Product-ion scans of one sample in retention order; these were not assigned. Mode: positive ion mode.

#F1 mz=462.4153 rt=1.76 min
462.415 100
100.113 27
389.130 7
427.300 6
445.125 6
282.186 6
343.200 5
445.211 5
402.199 5
402.240 4
342.220 4
342.197 3
341.200 3
83.089 3
55.060 2
195.110 2
281.182 2
427.325 2
401.153 1
379.228 1
363.320 1
239.063 1

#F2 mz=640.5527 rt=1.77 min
640.549 100
100.113 22
577.493 6
127.112 2
580.392 2
281.244 2
541.441 2
605.444 2
623.453 2
523.443 2
622.372 2
318.274 1
580.290 1
526.217 1
83.087 1
343.204 1
523.378 1
279.229 1
580.413 1
485.260 1
560.422 1
587.457 1

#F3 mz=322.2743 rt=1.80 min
322.271 100
239.147 21
239.160 14
281.182 10
305.263 7
156.084 7
100.113 5
161.002 5
197.099 4
84.084 4
239.135 3
84.075 2
199.140 2
119.093 1
105.082 1

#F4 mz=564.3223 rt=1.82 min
564.321 100
235.147 51
331.147 27
465.219 22
100.113 13
220.122 12
413.196 10
237.164 9
547.271 7
313.135 7
223.153 6
119.088 4
299.119 3
216.172 3
281.118 3
197.074 2
133.068 2
222.137 2
435.161 2
83.089 2
340.262 2
131.083 2

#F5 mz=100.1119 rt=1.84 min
55.058 100
83.088 73
100.114 66
53.042 5

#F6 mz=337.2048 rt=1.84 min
319.193 100
319.202 43
151.098 39
152.103 38
279.093 22
165.017 22
225.043 20
320.289 17
337.202 16
185.010 15
170.991 15
254.146 14
239.061 12
89.062 11
163.005 10
156.977 9
279.118 6
110.972 6
59.062 6
84.081 5
182.994 5
170.164 5

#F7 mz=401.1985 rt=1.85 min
401.195 100
341.093 12
341.188 8
341.166 3
341.179 2

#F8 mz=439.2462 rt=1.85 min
319.193 100
439.246 26
379.215 16
207.104 3
135.080 3

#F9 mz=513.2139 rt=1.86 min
457.151 100
513.209 35

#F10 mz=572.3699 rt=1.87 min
572.369 100
373.234 11
184.073 11
372.234 8
554.355 7
531.171 7
532.336 6
555.433 6
371.223 6
133.085 3
100.122 3
513.281 3
513.213 2
372.215 2
104.103 2
371.239 2
134.087 2
467.275 2
178.121 2
135.087 1
221.135 1
476.227 1

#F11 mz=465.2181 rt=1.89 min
235.150 100
331.147 60
259.013 59
220.122 29
465.220 28
213.050 27
237.165 27
195.037 20
281.109 19
223.145 18
119.085 16
313.141 14
409.114 13
197.072 12
147.022 11
149.050 10
117.009 9
234.146 7
221.133 6
175.015 6
448.351 6
448.223 6

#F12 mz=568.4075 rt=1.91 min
510.354 100
568.406 13
184.073 13
492.345 8

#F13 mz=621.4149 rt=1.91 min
621.412 100
466.184 20
465.181 13
522.235 7
259.008 6
410.121 4
213.050 4
522.362 3
341.186 3
100.113 3
604.322 2
522.259 2
260.014 2
184.071 2
561.375 2
214.063 2
185.080 1
147.016 1
521.238 1
101.110 1
561.184 1
521.219 1

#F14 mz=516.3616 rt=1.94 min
516.363 100
457.289 44
413.266 9
104.109 6
327.292 5
460.159 3
268.305 3
327.277 2
471.204 2
401.087 2

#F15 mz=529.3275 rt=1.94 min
529.327 100
492.344 17
473.123 17
104.109 9
499.788 8
327.290 6
492.279 6
512.406 4
489.223 3
329.203 3
328.197 3
260.919 3
499.813 2
240.106 2
162.944 2
135.088 2
445.188 2
134.091 2
512.183 2
445.208 1
184.078 1
203.048 1

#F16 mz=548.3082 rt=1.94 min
548.310 100
531.274 35
489.239 19
184.073 12
119.086 11
530.361 5
104.108 5
503.256 4
263.125 3
397.200 3
133.066 2
307.115 2
492.272 2
447.197 2
411.186 1
411.174 1

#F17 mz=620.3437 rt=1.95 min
465.182 100
620.352 58
259.012 20
213.053 11
521.227 5
521.249 5
100.112 4
184.074 4

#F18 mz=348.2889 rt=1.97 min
331.000 100
348.288 97
252.994 45
331.257 30
98.987 27
307.201 17
254.993 13
176.990 13
100.111 9
175.151 9
235.150 8
83.094 5
174.992 4
113.069 4
113.059 3

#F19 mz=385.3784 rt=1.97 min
100.112 100
385.381 79
286.278 30
325.202 16
83.088 15
368.233 7
240.265 6
325.223 6
258.278 4
239.140 4

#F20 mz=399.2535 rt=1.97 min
399.248 100
299.156 26
338.964 23
199.072 17
256.960 12
338.982 6
299.175 5
59.055 3
381.302 3
81.073 3

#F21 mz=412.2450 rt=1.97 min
412.245 100
100.112 90
83.082 12
59.062 4

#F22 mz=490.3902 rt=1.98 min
434.152 100
378.095 68
377.091 37
490.388 32
321.027 28
433.151 22
322.027 15
100.114 15
473.367 8
244.989 7
455.336 6
336.175 5
473.137 5
371.218 4
147.018 3
455.326 3

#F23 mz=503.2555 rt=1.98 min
503.252 100
447.188 55
313.122 45
369.182 14
83.048 11
257.049 8
283.112 6
435.159 5
227.058 5
228.999 3
175.012 3
171.116 2
133.064 2

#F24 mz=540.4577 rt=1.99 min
482.357 100
505.421 90
532.317 57
487.403 51
469.395 38
436.177 30
353.262 22
487.413 19
478.175 19
473.253 19
162.951 15
473.272 13
104.106 12
184.078 12
347.284 11
327.186 10
227.194 9
199.111 8
473.240 6

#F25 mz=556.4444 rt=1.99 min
556.447 100
371.224 35
539.421 28
133.085 21
511.362 18
498.347 10
498.373 4
453.236 4
89.064 3
526.287 2
104.109 2
415.319 2

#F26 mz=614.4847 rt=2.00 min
614.479 100
415.253 17
532.332 12
597.459 6
473.262 5
133.086 5
451.218 5
177.112 3
89.062 2
554.318 2
221.137 1
327.199 1
561.479 1
579.482 1
509.398 1
554.287 1
612.524 1
262.081 1
371.219 1
429.232 1
511.204 1

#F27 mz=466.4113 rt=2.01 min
466.409 100
449.359 40
431.350 38
403.354 37
413.342 34
239.150 31
255.231 16
259.012 12
279.233 10
213.052 9
383.186 6
217.154 5
421.358 4
177.125 4
385.343 4
347.296 4
410.111 3
319.199 3
449.133 3
207.173 3
379.287 3
371.331 3

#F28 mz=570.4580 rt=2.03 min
570.457 100
371.226 27
553.428 9
133.085 7
177.111 4
89.060 4
512.358 3
511.281 2
327.208 1
353.213 1
510.183 1
283.173 1
568.636 1
553.235 1
265.170 1
221.135 1

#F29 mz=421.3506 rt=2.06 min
404.246 100
239.150 71
362.227 36
329.158 35
326.029 35
239.171 27
133.090 26
282.014 26
129.020 25
256.999 25
139.003 23
326.053 21
320.192 21
259.147 18
130.018 17
140.008 14
270.141 13
217.029 11
403.234 8
274.103 6
157.015 5

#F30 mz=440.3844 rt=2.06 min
440.384 100
423.356 49
241.153 46
240.151 41
239.148 22
320.197 15
133.085 9
89.061 8
134.088 7
422.363 6
380.205 5
377.344 4
100.114 4
319.202 3
423.205 3
135.092 3
405.327 3
397.266 3
357.199 3
91.069 2
178.114 2
387.327 2

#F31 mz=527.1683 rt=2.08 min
527.175 100
510.187 86
454.125 28
327.199 24
471.107 19
223.054 10
398.064 9
328.204 7
423.159 7
280.129 7
510.412 5
241.064 4
159.087 3
224.058 3
175.009 3
509.389 3

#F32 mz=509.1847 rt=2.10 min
509.187 100
453.120 34
492.231 15
397.057 14
223.055 13
241.062 11
436.162 10
379.086 8
279.114 6
380.103 6
335.186 5
321.026 4
159.081 4
397.077 4
147.120 2
324.044 2
271.221 2
215.142 2
83.055 1
492.207 1
435.152 1
104.108 1

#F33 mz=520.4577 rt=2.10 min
520.454 100
503.252 19
100.113 14
447.193 7
313.119 4
421.348 2
239.151 2
184.072 2
369.186 2
83.086 1
257.057 1
518.785 1
503.389 1
283.117 1
133.067 1
467.392 1
433.159 1
503.405 1
460.186 1

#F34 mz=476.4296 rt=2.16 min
476.430 100
296.197 87
295.194 50
356.220 35
100.113 26
355.216 7
416.267 4
416.238 4
83.085 4
377.332 3
356.155 3
441.349 3
459.279 3

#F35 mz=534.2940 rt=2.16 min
433.155 100
377.093 18
321.027 12
244.997 7
119.085 6
489.227 5
120.087 4
215.135 3

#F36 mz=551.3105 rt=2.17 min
534.279 100
295.195 49
551.312 32
119.086 22
533.231 9
400.206 9
120.088 8
439.145 6
533.210 6
133.065 4
417.150 4
238.167 4
309.133 4
491.225 4
135.070 4

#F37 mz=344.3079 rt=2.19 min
344.307 100
327.079 20
268.299 17
327.005 6
98.985 4
251.000 4
58.068 4
174.991 3
215.021 1
284.229 1
152.060 1
120.056 1
327.202 1
327.125 1

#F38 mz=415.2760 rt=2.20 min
295.194 100
415.281 19
355.217 14
355.248 5

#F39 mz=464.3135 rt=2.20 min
464.309 100
292.301 20
310.309 20
446.292 14
171.138 8
447.335 5
446.309 4
447.164 2
171.124 2
88.115 2
57.071 2
429.323 1

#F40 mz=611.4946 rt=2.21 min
295.194 100
551.432 90
355.215 6
611.498 6
553.261 4
313.206 3

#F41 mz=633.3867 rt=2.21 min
573.414 100
633.389 66
616.173 12
534.295 11
377.200 7
453.192 5
100.114 5
119.086 4
573.253 4
101.110 3

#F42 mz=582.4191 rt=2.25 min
524.370 100
184.072 20
582.424 20
506.355 6
483.409 4

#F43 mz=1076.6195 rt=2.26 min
546.351 100
1076.629 27
1016.539 9
820.567 8
1016.452 8
487.284 7
531.272 3

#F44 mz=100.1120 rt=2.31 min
55.058 100
83.088 73
100.114 68
53.042 3

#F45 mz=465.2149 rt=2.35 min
235.147 100
331.148 95
220.124 55
237.165 33
223.142 17
465.216 15
236.114 13
313.133 10
236.151 9
165.048 8
197.074 8
281.114 8
119.082 7
259.011 7
251.144 6
225.065 4
147.031 3
129.066 3

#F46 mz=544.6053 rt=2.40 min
485.265 100
104.108 51
507.373 37
527.332 30
514.805 22
184.076 13
459.219 13
341.309 13
507.299 12
506.360 12
119.087 11
105.111 9
461.229 9
240.099 8
460.217 8
339.285 8
508.374 7
330.210 7
491.432 7
136.932 7
135.076 7
542.635 6

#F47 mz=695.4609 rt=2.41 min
554.335 100
695.460 74
580.540 10
104.107 9
635.445 9
487.284 7
605.186 7
635.251 6
562.318 5
262.083 5
554.836 5
203.009 4
664.268 3
546.359 3

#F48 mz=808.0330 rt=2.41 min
546.355 100
808.034 32
487.283 27

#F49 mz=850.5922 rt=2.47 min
850.597 100
546.358 68
465.235 22
790.400 16
553.257 16
568.345 14
686.363 13
487.287 11
214.153 10
790.501 8
667.448 6
791.452 5
790.473 5
659.278 4
637.293 4
465.274 3
214.173 3
765.394 3
212.142 2
184.071 2
368.001 2

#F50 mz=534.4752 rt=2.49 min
534.472 100
100.113 18
119.087 4
120.089 3
239.146 2
431.251 2
133.064 2
474.289 2
83.087 1
439.137 1
532.767 1
435.368 1
433.138 1
517.275 1
237.160 1
399.215 1
431.268 1
134.065 1
397.045 1
517.300 1
439.124 1
493.226 1

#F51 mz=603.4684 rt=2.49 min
321.210 100
603.466 62
434.159 8
433.158 4
100.114 4

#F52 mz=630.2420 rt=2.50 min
630.241 100
531.274 23
518.273 6
119.086 6
268.300 5
100.113 4
397.201 3
263.129 2
411.178 2
520.271 2
516.277 2
133.066 1
406.310 1
307.121 1

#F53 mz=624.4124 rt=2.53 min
624.412 100
607.443 21
59.062 18
525.336 11
186.077 10
184.070 10
59.071 9
399.330 7
564.168 6
465.172 5
100.113 5
571.485 3
564.337 3
315.124 2
184.081 2

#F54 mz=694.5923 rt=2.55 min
579.531 100
694.591 89
100.113 17
634.454 16
677.409 12
184.071 7
407.257 6
279.229 6
579.488 5
637.295 4
634.436 4

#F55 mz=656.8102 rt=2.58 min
639.312 100
637.305 53
583.247 35
581.244 18
656.808 10
582.250 8
527.186 7
654.333 6
640.313 5
525.182 5
526.184 5

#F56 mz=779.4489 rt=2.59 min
143.155 100
779.445 47
719.285 15
143.119 15
762.382 9
719.260 8
737.319 7
659.296 6
659.272 6
719.318 5
738.252 4

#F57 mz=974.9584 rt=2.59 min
637.306 100
659.287 75
974.958 62
654.333 19
581.242 14
638.308 10
639.310 8
966.442 4
640.307 3
582.248 3

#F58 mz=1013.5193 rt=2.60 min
637.306 100
736.411 89
1013.523 28
654.335 23
581.246 11
974.927 8
100.114 4

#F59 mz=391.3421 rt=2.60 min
149.024 100
195.122 26
391.346 15
251.050 14
279.157 13
308.179 7
167.034 7
261.151 5
121.031 5
331.243 4
251.038 3

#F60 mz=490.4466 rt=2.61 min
490.447 100
100.113 26
310.216 16
370.233 8
473.212 6
309.206 6
429.224 2
455.325 1
195.125 1
83.087 1
83.096 1

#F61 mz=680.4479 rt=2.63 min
680.443 100
638.301 18
184.072 17
645.289 3
582.237 3
582.267 3
581.231 2

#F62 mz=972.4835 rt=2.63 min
637.305 100
654.332 29
972.478 20
581.242 15

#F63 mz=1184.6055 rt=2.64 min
531.274 100
1184.597 44
637.304 13
548.300 8
397.200 5
654.331 4

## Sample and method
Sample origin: Homo sapiens
Treatment: peak exercise
Material: plasma
Method: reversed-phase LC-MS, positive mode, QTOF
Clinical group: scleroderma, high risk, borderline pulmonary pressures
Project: Metabolomics Workbench ST000763 - GNPS - Untargeted metabolomics and lipidomics of scleroderma PAH discovery cohort
Accession: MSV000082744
